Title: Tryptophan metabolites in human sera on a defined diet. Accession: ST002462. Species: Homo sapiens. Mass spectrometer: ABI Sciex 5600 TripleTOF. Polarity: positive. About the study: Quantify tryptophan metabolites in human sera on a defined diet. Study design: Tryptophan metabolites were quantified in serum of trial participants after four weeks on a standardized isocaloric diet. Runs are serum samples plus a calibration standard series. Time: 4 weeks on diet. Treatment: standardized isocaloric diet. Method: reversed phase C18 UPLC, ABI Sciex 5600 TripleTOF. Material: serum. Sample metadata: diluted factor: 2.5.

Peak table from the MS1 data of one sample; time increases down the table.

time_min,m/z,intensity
0.39,186.077,7.2e2
0.65,110.017,3.1e3
0.65,82.019,9.4e2
0.65,53.021,7.2e2
0.65,145.048,6.9e2
0.65,84.965,6.9e2
0.69,130.097,2.2e3
0.69,147.126,1.9e3
0.73,175.135,4.4e3
0.73,191.095,2.3e3
0.73,219.105,2.0e3
0.73,156.091,1.8e3
0.73,272.972,1.8e3
0.73,177.078,7.2e2
0.73,197.120,7.2e2
0.88,226.974,6.2e4
0.88,430.962,4.8e4
0.88,158.978,3.1e4
0.88,362.966,2.9e4
0.88,498.958,2.6e4
0.88,90.983,1.2e4
0.88,242.950,7.7e3
0.88,446.938,6.5e3
0.88,378.942,5.2e3
0.88,294.970,3.8e3
0.88,174.954,2.0e3
0.88,106.959,1.3e3
0.88,336.053,7.3e2
0.92,310.946,9.8e2
0.96,203.072,1.2e5
0.96,162.128,4.7e4
0.96,140.081,1.3e4
0.96,114.075,8.8e3
0.96,280.122,6.9e3
0.96,104.115,6.4e3
1.00,116.080,1.8e4
1.00,118.096,9.6e3
1.00,258.137,6.5e3
1.00,70.069,5.4e3
1.00,245.100,4.8e3
1.00,130.061,3.2e3
1.00,138.067,2.2e3
1.00,365.145,2.1e3
1.00,294.036,2.1e3
1.00,241.056,1.3e3
1.04,72.085,6.8e3
1.04,230.120,1.2e3
1.04,278.155,7.8e2
1.11,54.012,7.2e3
1.11,229.178,3.1e3
1.11,130.097,2.5e3
1.11,241.180,1.3e3
1.11,68.016,7.2e2
1.15,169.051,1.7e4
1.15,262.156,4.6e3
1.15,84.087,7.1e2
1.19,79.026,3.4e4
1.19,64.002,5.7e3
1.19,61.014,1.3e3
1.23,182.099,2.5e3
1.23,136.087,2.1e3
1.23,165.069,1.8e3
1.27,234.006,7.9e2
1.31,86.103,7.3e3
1.31,132.113,5.9e3
1.38,130.061,2.0e3
1.50,352.351,1.1e3
1.50,225.281,1.1e3
1.50,269.116,9.4e2
1.50,353.356,9.2e2
1.50,465.500,7.1e2
1.57,294.186,1.2e3
1.73,276.173,1.0e3
1.77,86.066,1.6e3
1.84,153.080,2.9e3
1.88,129.080,1.1e3
1.88,128.081,9.5e2
1.88,155.096,7.4e2
2.00,184.078,1.1e3
2.03,167.071,7.3e2
2.11,192.084,1.4e3
2.11,209.113,1.3e3
2.19,262.042,1.0e3
2.19,225.281,8.2e2
2.30,120.090,7.2e4
2.30,166.102,6.0e4
2.30,103.062,5.0e3
2.30,149.073,2.4e3
2.30,131.061,2.3e3
2.30,107.058,1.2e3
2.53,167.072,1.4e3
2.65,96.968,1.4e3
2.65,130.978,1.3e3
2.65,112.965,8.4e2
2.76,100.083,3.9e4
2.76,122.068,1.5e3
2.76,328.177,8.2e2
2.76,310.163,7.8e2
3.07,188.088,1.3e5
3.07,189.092,5.7e4
3.07,146.073,1.4e4
3.11,205.118,1.2e4
3.15,217.127,7.0e2
3.26,155.084,1.5e3
3.26,137.072,1.4e3
3.30,246.196,4.5e3
3.30,121.038,1.1e3
3.38,185.146,2.6e3
3.45,352.352,4.0e3
3.45,353.356,1.8e3
3.45,210.944,8.6e2
3.45,158.132,7.8e2
3.53,181.089,1.1e4
3.64,121.039,1.1e3
3.84,114.100,1.4e3
3.87,195.121,7.6e2
3.95,247.170,1.4e4
3.95,231.144,1.0e3
3.99,188.089,6.3e3
4.03,263.167,1.3e3
4.03,114.100,1.2e3
4.10,169.102,4.5e3
4.10,123.091,2.7e3
4.10,151.089,2.7e3
4.10,187.114,1.1e3
4.10,95.093,7.5e2
4.14,186.076,8.2e2
4.14,173.097,7.9e2
4.33,305.190,1.1e3
4.33,156.117,7.4e2
4.45,195.107,1.2e4
4.45,197.147,7.6e2
4.60,180.117,8.0e2
4.64,275.172,6.5e3
4.72,211.115,8.4e2
4.72,253.131,8.0e2
4.79,105.042,1.4e3
4.79,218.132,7.8e2
4.87,245.160,7.2e2
4.91,352.351,8.0e2
4.95,287.130,5.3e3
4.95,248.118,2.7e3
4.95,130.061,2.2e3
4.99,209.100,9.9e2
5.10,187.114,3.6e3
5.10,227.112,3.3e3
5.18,195.100,8.0e3
5.37,96.968,2.7e3
5.37,158.976,2.4e3
5.37,130.977,2.2e3
5.37,112.965,1.7e3
5.37,186.076,1.1e3
5.37,117.944,1.0e3
5.37,89.946,8.8e2
5.37,136.073,8.4e2
5.37,98.968,7.2e2
5.41,209.099,3.7e3
5.41,123.091,1.6e3
5.41,169.102,1.5e3
5.41,151.089,8.6e2
5.41,141.103,8.2e2
5.56,227.150,2.3e3
5.56,285.161,1.2e3
5.60,170.133,1.7e4
5.60,210.130,9.3e3
5.60,142.134,3.3e3
5.60,135.091,1.5e3
5.60,107.093,8.0e2
5.71,227.152,5.7e3
5.71,169.102,1.6e3
5.71,286.166,1.2e3
5.71,211.165,8.0e2
5.87,333.225,1.2e3
5.87,124.975,8.9e2
5.98,149.072,8.2e2
6.06,194.134,8.6e3
6.06,172.149,7.8e3
6.06,155.121,6.5e3
6.06,109.110,4.1e3
6.06,212.147,1.3e3
6.14,199.164,3.6e3
6.17,201.132,4.7e3
6.17,241.130,4.1e3
6.17,184.151,1.3e3
6.17,186.239,8.3e2
6.29,286.232,1.7e3
6.40,299.172,1.3e3
6.44,197.136,1.4e3
6.44,286.232,1.0e3
6.56,241.130,6.3e3
6.56,201.131,2.4e3
6.71,239.116,1.1e3
6.79,223.117,9.5e2
6.79,153.038,8.9e2
6.79,175.050,7.5e2
6.83,155.121,7.0e2
6.86,184.151,2.9e3
6.86,224.149,1.7e3
6.98,273.197,1.0e3
7.02,310.234,2.2e3
7.25,176.087,4.6e3
7.25,130.076,3.4e3
7.25,301.151,1.4e3
7.25,132.056,1.2e3
7.25,352.352,8.6e2
7.25,98.968,7.4e2
7.29,185.132,1.1e3
7.40,195.117,1.4e3
7.44,215.149,1.9e4
7.44,255.147,1.9e4
7.44,313.195,1.4e4
7.44,171.117,9.0e3
7.44,211.114,8.6e3
7.44,125.106,7.7e3
7.44,273.197,4.3e3
7.44,169.101,2.4e3
7.44,157.100,1.2e3
7.44,153.104,9.0e2
7.44,107.094,8.6e2
7.48,271.183,1.9e3
7.48,311.180,1.3e3
7.48,300.177,1.0e3
7.51,129.066,2.4e3
7.51,101.068,1.2e3
7.51,286.080,1.1e3
7.51,197.136,1.1e3
7.51,111.053,1.0e3
7.55,310.234,2.4e3
7.59,208.151,2.5e3
7.63,301.152,1.9e3
7.63,169.138,1.3e3
7.67,273.198,6.4e4
7.67,255.185,3.3e4
7.67,169.102,2.9e3
7.67,186.167,2.7e3
7.67,123.091,1.4e3
7.67,151.089,8.3e2
7.67,95.093,7.1e2
7.71,195.119,1.3e3
7.82,299.179,2.5e3
7.82,259.182,1.6e3
7.90,139.124,2.9e3
7.90,197.135,7.7e2
7.94,312.250,9.2e2
8.01,333.181,4.4e3
8.01,259.180,1.2e3
8.09,405.288,8.5e2
8.13,191.088,1.8e3
8.17,198.168,1.3e4
8.17,238.166,7.1e3
8.17,267.149,1.6e3
8.17,315.228,7.2e2
8.17,135.129,7.0e2
8.17,153.141,7.0e2
8.24,124.122,1.1e3
8.24,329.224,9.8e2
8.24,181.140,8.0e2
8.24,124.975,7.5e2
8.24,237.133,7.5e2
8.36,139.124,1.8e3
8.36,299.172,1.3e3
8.47,333.181,5.0e3
8.47,149.037,8.0e2
8.59,287.216,2.1e3
8.59,327.214,1.4e3
8.63,233.009,1.9e3
8.63,268.022,1.3e3
8.63,180.004,1.0e3
8.63,226.992,7.8e2
8.63,208.003,7.8e2
8.66,229.166,1.5e5
8.66,269.163,1.0e5
8.66,247.179,1.3e4
8.66,171.117,1.1e4
8.66,300.098,6.5e3
8.66,125.106,4.8e3
8.66,211.154,2.3e3
8.66,273.198,1.8e3
8.66,479.186,1.7e3
8.66,97.108,1.4e3
8.66,341.130,8.0e2
8.66,153.104,7.9e2
8.70,234.170,7.4e2
8.74,313.196,1.3e3
8.82,229.166,9.3e4
8.82,269.164,7.5e4
8.82,171.118,7.2e3
8.82,247.180,5.8e3
8.82,125.107,3.8e3
8.82,271.170,1.7e3
8.82,341.129,8.9e2
8.82,253.168,7.7e2
8.93,314.266,2.9e3
9.05,222.169,8.9e3
9.05,200.184,8.3e3
9.05,183.155,3.6e3
9.05,165.142,1.1e3
9.05,240.181,1.0e3
9.24,119.096,9.9e2
9.35,212.185,4.7e3
9.35,295.184,2.3e3
9.35,273.198,1.0e3
9.39,223.117,2.9e3
9.39,201.133,1.0e3
9.47,209.138,3.7e3
9.55,352.285,1.7e3
9.55,60.048,7.8e2
9.55,294.274,7.2e2
9.58,301.234,5.9e3
9.58,341.232,4.0e3
9.58,283.221,2.9e3
9.58,234.171,2.4e3
9.58,96.968,1.7e3
9.58,158.976,1.6e3
9.58,212.185,1.5e3
9.58,292.221,1.2e3
9.58,112.965,1.0e3
9.58,124.975,8.3e2
9.58,186.076,8.1e2
9.70,283.182,2.4e4
9.70,243.184,1.7e4
9.70,261.198,8.3e3
9.70,157.100,2.5e3
9.70,314.116,2.0e3
9.70,350.269,1.1e3
9.70,225.172,1.1e3
9.74,327.214,1.1e4
9.74,287.216,8.9e3
9.74,328.285,5.4e3
9.74,229.167,2.0e3
9.74,358.148,1.0e3
9.78,347.269,7.2e3
9.78,325.285,4.7e3
9.89,243.185,8.5e3
9.89,283.182,6.3e3
9.97,225.133,2.5e3
9.97,269.202,1.3e3
9.97,125.107,8.5e2
10.01,185.136,1.4e3
10.20,355.248,8.6e2
10.31,327.213,2.0e3
10.35,295.183,1.0e3
10.39,237.134,2.6e3
10.39,317.246,1.7e3
10.39,215.149,1.4e3
10.39,330.299,1.1e3
10.43,277.070,2.9e4
10.43,236.186,1.7e4
10.43,214.201,1.5e4
10.43,197.173,4.0e3
10.43,300.232,2.9e3
10.43,179.160,1.9e3
10.43,254.199,1.8e3
10.43,213.168,1.1e3
10.43,161.147,1.1e3
10.50,226.203,1.2e4
10.50,266.201,7.4e3
10.50,244.216,4.7e3
10.50,368.281,1.0e3
10.50,309.201,7.4e2
10.58,332.256,1.4e3
10.58,334.271,1.3e3
10.58,366.267,8.7e2
10.62,315.251,3.3e3
10.62,361.286,2.6e3
10.62,350.268,1.8e3
10.62,339.301,1.5e3
10.62,356.252,1.3e3
10.62,297.238,1.2e3
10.70,341.230,5.1e3
10.70,301.234,2.1e3
10.70,352.284,1.9e3
10.70,294.274,9.2e2
10.70,321.203,7.8e2
10.70,248.188,7.4e2
10.70,413.260,7.3e2
10.73,427.242,5.7e3
10.73,369.231,3.0e3
10.73,68.016,1.2e3
10.77,342.301,5.6e3
10.77,354.299,1.0e3
10.81,297.197,1.3e5
10.81,275.213,1.0e5
10.81,258.205,4.2e4
10.81,171.117,1.6e4
10.81,125.106,4.7e3
10.81,239.188,4.4e3
10.81,221.175,1.1e3
10.85,257.201,8.0e4
10.85,328.133,5.4e3
10.85,320.277,3.7e3
10.85,319.184,1.6e3
10.96,246.177,2.3e3
10.96,130.977,9.1e2
10.96,112.965,8.4e2
11.00,341.231,3.3e3
11.00,215.148,1.2e3
11.00,386.333,1.1e3
11.00,279.187,9.0e2
11.00,455.277,7.2e2
